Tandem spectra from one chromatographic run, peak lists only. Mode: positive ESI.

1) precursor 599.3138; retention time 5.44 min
m/z | RelativeIntensity
81.030 | 8
87.007 | 7
95.050 | 15
97.072 | 8
98.949 | 11
109.067 | 16
123.086 | 11
135.085 | 16
154.982 | 7
175.122 | 7
186.052 | 7
243.202 | 8
265.232 | 9
277.071 | 9
313.326 | 8
339.277 | 100
340.281 | 72
340.329 | 8
341.289 | 8
437.179 | 8
483.242 | 9
498.273 | 7

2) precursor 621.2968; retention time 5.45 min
m/z | RelativeIntensity
97.063 | 13
105.855 | 13
109.069 | 20
111.086 | 15
133.073 | 15
146.960 | 13
154.985 | 14
174.001 | 13
184.047 | 13
242.183 | 13
261.015 | 12
283.004 | 100
284.008 | 17
339.275 | 50
340.283 | 18
341.280 | 19
363.276 | 70
364.283 | 35
438.186 | 17
460.255 | 14
518.313 | 18
558.065 | 13

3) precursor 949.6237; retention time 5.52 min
m/z | RelativeIntensity
57.037 | 5
173.100 | 4
184.050 | 46
185.063 | 8
222.807 | 3
295.096 | 3
314.150 | 4
339.284 | 4
454.287 | 5
455.296 | 3
478.315 | 3
494.131 | 3
496.333 | 100
497.339 | 36
498.251 | 5
498.342 | 4
499.275 | 4
518.312 | 4
519.310 | 4
534.300 | 4
535.288 | 4
778.577 | 3

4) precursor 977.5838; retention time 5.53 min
m/z | RelativeIntensity
184.051 | 16
216.039 | 7
282.259 | 6
313.261 | 48
314.263 | 18
339.278 | 16
340.276 | 6
393.235 | 8
436.274 | 34
437.279 | 12
454.285 | 100
455.288 | 21
456.290 | 9
496.334 | 75
497.334 | 31
498.246 | 5
498.337 | 7
502.294 | 5
518.316 | 14
519.323 | 12
546.274 | 6
568.329 | 6

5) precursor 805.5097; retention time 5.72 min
m/z | RelativeIntensity
104.078 | 14
171.099 | 19
184.047 | 64
217.125 | 14
341.287 | 13
365.294 | 13
411.297 | 12
443.237 | 12
485.258 | 12
488.306 | 12
503.335 | 33
533.328 | 13
544.331 | 100
544.409 | 15
545.339 | 40
546.331 | 12
602.711 | 12
745.465 | 13
749.484 | 13
749.523 | 11
802.582 | 16
802.657 | 14

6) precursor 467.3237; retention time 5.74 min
m/z | RelativeIntensity
83.048 | 14
84.041 | 13
97.075 | 16
98.950 | 26
135.984 | 14
154.985 | 40
163.124 | 13
210.203 | 16
235.187 | 13
254.229 | 14
292.285 | 100
293.290 | 35
296.281 | 23
310.298 | 38
311.300 | 37
313.255 | 13
314.263 | 16
322.300 | 14
327.274 | 49
436.146 | 13
446.288 | 15
448.297 | 13

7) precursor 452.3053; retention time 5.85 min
m/z | RelativeIntensity
95.050 | 10
98.950 | 10
110.040 | 8
112.079 | 5
119.059 | 7
123.016 | 5
136.007 | 5
136.969 | 5
153.888 | 5
154.987 | 14
181.042 | 5
235.034 | 6
280.284 | 100
281.288 | 22
286.091 | 7
298.294 | 25
359.271 | 6
378.267 | 5
379.269 | 8
434.290 | 10
435.303 | 6
452.302 | 8

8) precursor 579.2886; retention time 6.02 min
m/z | RelativeIntensity
81.984 | 8
130.038 | 8
150.001 | 7
154.985 | 13
163.079 | 6
167.954 | 6
170.977 | 7
235.977 | 7
239.115 | 10
243.075 | 9
260.156 | 8
261.090 | 6
271.920 | 6
274.078 | 7
301.129 | 100
301.183 | 8
302.133 | 31
311.201 | 6
338.092 | 7
351.242 | 8
367.244 | 7
541.119 | 7

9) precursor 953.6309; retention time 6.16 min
m/z | RelativeIntensity
176.967 | 2
184.048 | 3
234.163 | 2
315.911 | 2
359.679 | 2
427.247 | 6
430.159 | 2
445.261 | 18
446.262 | 7
466.314 | 8
467.325 | 2
470.315 | 3
488.306 | 100
488.408 | 3
489.308 | 19
490.086 | 2
490.312 | 5
490.391 | 3
491.250 | 2
491.319 | 3
572.379 | 4
768.664 | 2

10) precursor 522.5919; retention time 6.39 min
m/z | RelativeIntensity
76.107 | 4
85.065 | 4
85.083 | 5
124.966 | 4
133.057 | 4
157.039 | 4
184.052 | 11
221.119 | 8
264.257 | 4
270.301 | 7
271.304 | 5
338.096 | 4
339.275 | 7
341.283 | 4
342.295 | 5
414.157 | 4
520.285 | 5
520.389 | 4
520.484 | 4
520.575 | 4
520.659 | 5
522.593 | 100

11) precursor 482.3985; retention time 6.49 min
m/z | RelativeIntensity
83.050 | 16
84.991 | 17
133.058 | 17
164.091 | 21
223.066 | 17
242.267 | 16
256.249 | 23
256.263 | 15
256.274 | 16
259.185 | 15
269.251 | 22
286.994 | 19
299.047 | 27
308.310 | 16
310.293 | 16
337.092 | 15
341.299 | 28
368.109 | 16
402.842 | 14
436.483 | 16
480.388 | 15
480.541 | 100

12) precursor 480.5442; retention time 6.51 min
m/z | RelativeIntensity
84.991 | 11
95.050 | 10
104.072 | 8
133.037 | 9
133.058 | 12
174.124 | 8
193.173 | 8
228.021 | 9
228.214 | 8
242.109 | 8
242.269 | 16
244.242 | 9
256.297 | 10
257.240 | 8
270.306 | 10
284.282 | 14
299.039 | 9
308.323 | 8
349.809 | 9
356.054 | 8
464.235 | 9
480.540 | 100

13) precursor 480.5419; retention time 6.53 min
m/z | RelativeIntensity
95.046 | 8
117.058 | 8
133.060 | 7
225.022 | 9
225.048 | 7
228.266 | 8
235.132 | 9
236.127 | 7
254.267 | 8
256.221 | 7
256.247 | 7
284.289 | 7
308.321 | 8
326.338 | 7
329.037 | 7
337.090 | 14
339.298 | 7
341.291 | 11
441.289 | 7
459.045 | 8
474.450 | 7
480.542 | 100

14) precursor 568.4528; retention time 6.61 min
m/z | RelativeIntensity
88.038 | 10
114.006 | 11
125.064 | 11
143.001 | 11
146.956 | 10
151.980 | 11
154.071 | 11
170.071 | 12
232.054 | 10
241.099 | 10
269.232 | 10
282.270 | 13
297.156 | 24
298.296 | 100
299.240 | 11
299.299 | 27
310.291 | 19
311.307 | 10
317.145 | 14
349.657 | 12
513.321 | 10
568.453 | 55

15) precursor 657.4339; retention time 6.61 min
m/z | RelativeIntensity
124.058 | 25
146.955 | 24
219.152 | 18
259.182 | 18
267.106 | 89
268.112 | 19
323.175 | 100
324.178 | 20
331.116 | 20
331.155 | 21
349.199 | 26
350.206 | 27
351.216 | 21
387.180 | 49
387.228 | 19
415.167 | 18
433.145 | 28
434.172 | 22
471.231 | 27
489.247 | 23
528.296 | 24
599.369 | 27

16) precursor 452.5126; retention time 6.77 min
m/z | RelativeIntensity
85.065 | 8
95.027 | 9
95.044 | 7
123.049 | 9
148.993 | 12
175.018 | 7
183.110 | 10
187.015 | 7
226.238 | 6
228.248 | 10
229.249 | 7
236.081 | 6
240.257 | 7
242.125 | 7
254.270 | 7
285.235 | 10
298.295 | 8
314.263 | 9
415.363 | 9
427.804 | 8
450.305 | 6
452.510 | 100

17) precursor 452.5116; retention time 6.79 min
m/z | RelativeIntensity
84.995 | 11
92.995 | 9
98.069 | 11
109.141 | 9
127.116 | 8
146.046 | 8
148.995 | 8
153.026 | 8
175.096 | 8
177.102 | 9
186.019 | 8
214.090 | 8
214.226 | 8
223.075 | 9
254.267 | 10
282.294 | 8
284.249 | 7
287.297 | 11
333.165 | 7
334.258 | 9
374.095 | 8
452.512 | 100

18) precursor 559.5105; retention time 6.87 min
m/z | RelativeIntensity
90.029 | 10
115.044 | 10
133.057 | 11
134.973 | 8
202.991 | 9
223.046 | 11
243.106 | 9
250.156 | 10
255.101 | 9
261.215 | 10
318.208 | 11
339.271 | 9
343.889 | 9
347.174 | 9
365.281 | 11
455.173 | 9
499.378 | 9
519.165 | 10
519.202 | 12
556.300 | 10
556.564 | 8
559.513 | 100

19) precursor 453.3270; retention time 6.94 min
m/z | RelativeIntensity
85.061 | 6
116.077 | 6
117.041 | 7
121.024 | 7
143.067 | 6
167.115 | 8
170.084 | 8
187.014 | 100
189.039 | 7
205.026 | 9
228.055 | 7
228.213 | 6
231.152 | 7
243.265 | 7
244.961 | 7
256.291 | 6
338.188 | 6
342.273 | 6
349.159 | 6
436.473 | 7
437.489 | 9
453.322 | 6

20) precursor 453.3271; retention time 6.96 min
m/z | RelativeIntensity
92.019 | 12
98.952 | 12
107.012 | 11
113.048 | 16
167.087 | 13
187.013 | 100
188.017 | 16
189.020 | 12
197.036 | 11
201.182 | 14
205.030 | 19
226.244 | 15
283.241 | 12
286.105 | 11
296.129 | 11
326.152 | 12
329.120 | 11
378.971 | 12
436.474 | 12
451.018 | 12
451.254 | 16
451.470 | 12

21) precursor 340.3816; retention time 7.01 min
m/z | RelativeIntensity
107.049 | 11
109.063 | 10
113.048 | 7
114.059 | 9
117.849 | 8
163.053 | 11
172.055 | 9
176.071 | 7
197.088 | 7
232.129 | 9
235.184 | 6
240.260 | 7
251.107 | 6
255.124 | 7
256.122 | 10
257.176 | 8
296.137 | 7
297.118 | 8
306.302 | 6
324.313 | 24
338.330 | 7
340.382 | 100

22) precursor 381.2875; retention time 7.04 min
m/z | RelativeIntensity
81.027 | 23
107.051 | 24
109.071 | 100
119.052 | 25
137.104 | 28
149.029 | 21
182.138 | 19
185.180 | 27
188.042 | 24
198.081 | 33
199.005 | 20
222.980 | 24
234.127 | 22
239.118 | 27
243.268 | 25
252.034 | 28
284.306 | 32
296.145 | 20
321.162 | 30
321.223 | 33
335.065 | 20
368.033 | 31

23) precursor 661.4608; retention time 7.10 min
m/z | RelativeIntensity
113.029 | 9
133.035 | 9
133.058 | 9
147.088 | 10
151.050 | 9
165.057 | 9
169.103 | 11
171.089 | 10
184.048 | 11
197.063 | 11
225.055 | 36
226.063 | 9
243.075 | 9
269.208 | 10
283.251 | 10
339.277 | 11
377.185 | 12
399.283 | 10
549.325 | 21
601.433 | 15
658.494 | 15
661.464 | 100

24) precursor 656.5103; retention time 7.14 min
m/z | RelativeIntensity
65.028 | 5
117.056 | 6
133.036 | 9
133.069 | 6
135.014 | 6
151.049 | 6
161.032 | 8
163.048 | 6
179.047 | 12
180.052 | 5
197.062 | 8
207.040 | 11
225.056 | 100
226.062 | 12
227.059 | 6
243.071 | 20
244.074 | 9
264.105 | 9
282.258 | 6
337.257 | 5
355.206 | 7
654.595 | 7

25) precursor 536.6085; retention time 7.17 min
m/z | RelativeIntensity
85.065 | 8
104.071 | 11
124.968 | 9
184.052 | 17
211.271 | 9
237.095 | 11
270.298 | 16
281.283 | 10
282.266 | 69
283.269 | 16
283.304 | 8
284.272 | 18
284.316 | 10
299.289 | 11
300.293 | 14
395.329 | 8
492.550 | 15
493.540 | 10
518.409 | 12
534.549 | 10
534.620 | 15
536.606 | 100

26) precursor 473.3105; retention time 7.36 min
m/z | RelativeIntensity
117.855 | 2
132.831 | 3
144.111 | 3
147.088 | 6
155.040 | 2
162.107 | 2
162.183 | 3
173.011 | 6
238.829 | 3
249.050 | 40
250.054 | 10
252.760 | 3
272.025 | 2
305.116 | 88
306.119 | 19
361.181 | 100
362.183 | 30
363.185 | 10
417.247 | 16
418.248 | 2
471.324 | 3
473.312 | 6

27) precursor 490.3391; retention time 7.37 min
m/z | RelativeIntensity
249.051 | 11
250.053 | 2
305.117 | 41
306.120 | 9
361.182 | 100
362.186 | 22
363.189 | 4
417.246 | 25
418.249 | 10
473.311 | 11
474.312 | 2

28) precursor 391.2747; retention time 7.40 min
m/z | RelativeIntensity
80.875 | 7
118.887 | 8
120.997 | 7
123.871 | 8
134.062 | 9
136.967 | 7
148.869 | 4
148.997 | 100
149.091 | 5
149.999 | 15
150.021 | 4
151.002 | 6
153.063 | 7
167.015 | 10
168.083 | 10
193.065 | 8
198.075 | 5
215.103 | 5
260.320 | 6
266.126 | 4
389.241 | 7
389.375 | 6

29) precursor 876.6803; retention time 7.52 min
m/z | RelativeIntensity
146.953 | 9
184.050 | 100
185.053 | 11
200.103 | 6
226.230 | 7
451.372 | 6
601.512 | 6
671.630 | 13
672.648 | 8
693.611 | 7
706.592 | 6
742.562 | 6
750.557 | 7
806.560 | 7
808.574 | 8
815.589 | 7
816.601 | 14
817.603 | 27
818.610 | 22
820.607 | 12
874.657 | 15
876.677 | 31

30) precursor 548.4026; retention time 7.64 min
m/z | RelativeIntensity
91.018 | 15
98.059 | 12
133.049 | 13
137.114 | 12
155.010 | 11
158.961 | 10
212.046 | 10
229.255 | 11
296.317 | 10
309.107 | 10
359.347 | 12
374.368 | 17
376.381 | 100
377.389 | 18
395.396 | 10
396.393 | 13
412.346 | 10
474.367 | 17
508.540 | 12
530.392 | 12
532.536 | 11
546.239 | 12

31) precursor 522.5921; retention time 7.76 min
m/z | RelativeIntensity
104.075 | 8
149.969 | 7
184.049 | 20
240.223 | 6
241.216 | 6
242.255 | 7
265.234 | 6
270.214 | 6
270.300 | 10
299.305 | 6
331.349 | 6
337.259 | 8
350.372 | 18
351.369 | 6
368.385 | 11
369.369 | 6
371.891 | 6
441.289 | 8
442.262 | 8
516.104 | 9
520.570 | 7
522.592 | 100

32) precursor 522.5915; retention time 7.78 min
m/z | RelativeIntensity
110.072 | 10
132.957 | 11
138.028 | 18
139.062 | 18
141.079 | 16
184.049 | 26
184.077 | 13
194.931 | 11
266.271 | 13
301.997 | 11
305.934 | 11
335.123 | 14
339.285 | 10
348.353 | 14
350.364 | 14
351.365 | 15
369.392 | 11
421.062 | 11
458.380 | 11
468.377 | 12
520.586 | 13
522.589 | 100

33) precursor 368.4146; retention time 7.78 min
m/z | RelativeIntensity
95.046 | 11
119.052 | 12
124.081 | 10
137.069 | 11
141.060 | 9
147.086 | 7
175.120 | 9
184.048 | 12
184.858 | 13
211.063 | 13
218.026 | 9
247.797 | 9
255.721 | 8
268.123 | 9
271.078 | 7
286.290 | 9
288.129 | 9
307.100 | 8
351.216 | 11
366.269 | 9
368.413 | 100

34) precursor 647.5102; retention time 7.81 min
m/z | RelativeIntensity
120.046 | 15
138.891 | 16
154.184 | 17
184.049 | 100
210.117 | 12
227.104 | 12
228.028 | 11
229.896 | 14
262.237 | 12
264.238 | 13
264.260 | 12
269.969 | 11
275.934 | 14
300.906 | 16
313.027 | 12
325.089 | 12
337.091 | 13
356.185 | 17
417.777 | 12
428.449 | 12
434.081 | 14
550.595 | 13

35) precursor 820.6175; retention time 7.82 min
m/z | RelativeIntensity
80.938 | 4
86.058 | 6
124.969 | 4
125.111 | 3
146.954 | 8
184.050 | 100
185.051 | 5
288.913 | 4
397.826 | 4
462.326 | 4
508.400 | 3
634.526 | 6
635.529 | 4
757.515 | 4
758.515 | 6
758.611 | 4
759.524 | 11
761.543 | 4
816.574 | 5
818.597 | 11
818.942 | 4
820.614 | 5

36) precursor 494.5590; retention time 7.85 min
m/z | RelativeIntensity
174.965 | 10
176.842 | 8
177.952 | 8
184.051 | 10
184.072 | 7
204.896 | 14
211.991 | 9
249.054 | 9
252.925 | 8
256.023 | 9
297.968 | 11
300.107 | 10
304.823 | 8
321.205 | 10
335.895 | 8
338.224 | 10
355.206 | 8
380.222 | 9
396.864 | 8
448.160 | 8
457.403 | 9
494.560 | 100

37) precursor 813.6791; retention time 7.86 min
m/z | RelativeIntensity
86.056 | 6
104.078 | 5
116.102 | 5
138.028 | 9
146.955 | 6
184.050 | 100
185.051 | 12
197.031 | 6
204.062 | 13
207.972 | 7
274.079 | 8
311.246 | 6
337.267 | 6
339.280 | 9
364.278 | 5
366.128 | 8
480.820 | 5
483.321 | 5
577.625 | 6
630.615 | 5
757.506 | 9
759.510 | 5

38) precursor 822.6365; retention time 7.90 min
m/z | RelativeIntensity
98.950 | 11
104.068 | 12
124.982 | 11
125.906 | 13
129.067 | 13
135.973 | 12
141.126 | 10
184.050 | 100
185.049 | 13
264.246 | 10
273.953 | 10
276.116 | 11
307.348 | 11
359.102 | 11
464.350 | 12
505.201 | 10
591.558 | 11
607.416 | 9
607.862 | 10
637.620 | 11
663.170 | 10
716.691 | 10

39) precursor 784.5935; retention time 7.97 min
m/z | RelativeIntensity
132.959 | 8
136.049 | 10
157.072 | 9
159.016 | 10
184.050 | 100
185.055 | 9
223.122 | 7
325.132 | 8
337.132 | 9
347.137 | 8
496.986 | 8
507.195 | 7
564.858 | 7
584.914 | 7
590.833 | 8
593.838 | 7
626.858 | 10
641.586 | 7
654.709 | 8
656.812 | 9
679.228 | 8
679.777 | 9

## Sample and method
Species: Homo sapiens
MS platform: maXis
Preparation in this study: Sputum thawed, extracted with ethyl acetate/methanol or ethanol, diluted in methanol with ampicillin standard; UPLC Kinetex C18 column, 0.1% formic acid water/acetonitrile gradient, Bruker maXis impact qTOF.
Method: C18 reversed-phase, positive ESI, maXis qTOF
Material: sputum
Title: Cross Sectional CF Sputum Samples
Keywords: cystic fibrosis, sputum
